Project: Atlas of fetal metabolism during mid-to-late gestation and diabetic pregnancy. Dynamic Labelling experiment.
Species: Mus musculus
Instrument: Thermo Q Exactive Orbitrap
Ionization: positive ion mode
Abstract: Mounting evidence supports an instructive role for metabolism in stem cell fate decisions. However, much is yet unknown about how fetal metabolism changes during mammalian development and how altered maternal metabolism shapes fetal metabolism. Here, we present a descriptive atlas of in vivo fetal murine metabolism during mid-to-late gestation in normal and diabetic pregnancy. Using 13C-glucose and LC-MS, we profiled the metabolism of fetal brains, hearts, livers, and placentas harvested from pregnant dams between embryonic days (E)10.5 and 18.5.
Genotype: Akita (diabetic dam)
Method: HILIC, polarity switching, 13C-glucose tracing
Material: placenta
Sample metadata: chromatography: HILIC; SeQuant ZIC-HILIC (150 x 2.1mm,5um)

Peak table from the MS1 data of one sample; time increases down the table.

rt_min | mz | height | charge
13.72 | 339.3435 | 4.4e3 | -
13.72 | 99.0806 | 4.1e3 | -
13.72 | 98.0714 | 3.6e3 | -
13.77 | 137.0246 | 4.9e3 | -
13.77 | 401.2456 | 3.7e3 | -
13.77 | 125.0821 | 3.4e3 | -
13.77 | 154.1222 | 3.4e3 | -
13.83 | 278.9020 | 1.1e4 | -
13.83 | 391.9588 | 5.6e3 | -
13.83 | 388.2522 | 4.0e3 | -
13.83 | 305.8978 | 3.3e3 | -
13.88 | 151.6252 | 1.1e4 | -
13.88 | 326.8800 | 6.2e3 | -
13.94 | 81.0451 | 3.1e3 | -
13.99 | 128.0816 | 4.5e3 | -
13.99 | 240.9175 | 3.9e3 | -
13.99 | 383.8748 | 3.3e3 | -
14.05 | 364.8643 | 3.6e3 | -
14.05 | 113.0961 | 2.7e3 | -
14.22 | 134.1173 | 4.4e3 | -
14.22 | 136.1117 | 3.0e3 | -
14.22 | 108.0445 | 2.9e3 | -
14.27 | 382.8752 | 1.3e4 | -
14.27 | 136.1047 | 3.3e3 | -
14.27 | 246.9209 | 3.2e3 | -
14.27 | 150.0910 | 2.9e3 | -
14.27 | 357.9878 | 2.8e3 | -
14.27 | 234.0887 | 2.6e3 | -
14.33 | 165.1270 | 3.3e3 | -
14.33 | 199.0959 | 2.9e3 | -
14.39 | 404.1734 | 1.4e4 | -
14.39 | 247.1777 | 5.8e3 | -
14.39 | 290.1698 | 4.5e3 | -
14.39 | 322.8656 | 3.6e3 | -
14.39 | 138.0170 | 2.3e3 | -
14.44 | 168.9456 | 2.0e4 | -
14.44 | 198.1121 | 9.0e3 | -
14.44 | 252.0242 | 7.7e3 | -
14.44 | 112.1087 | 7.1e3 | -
14.44 | 228.2313 | 5.3e3 | -
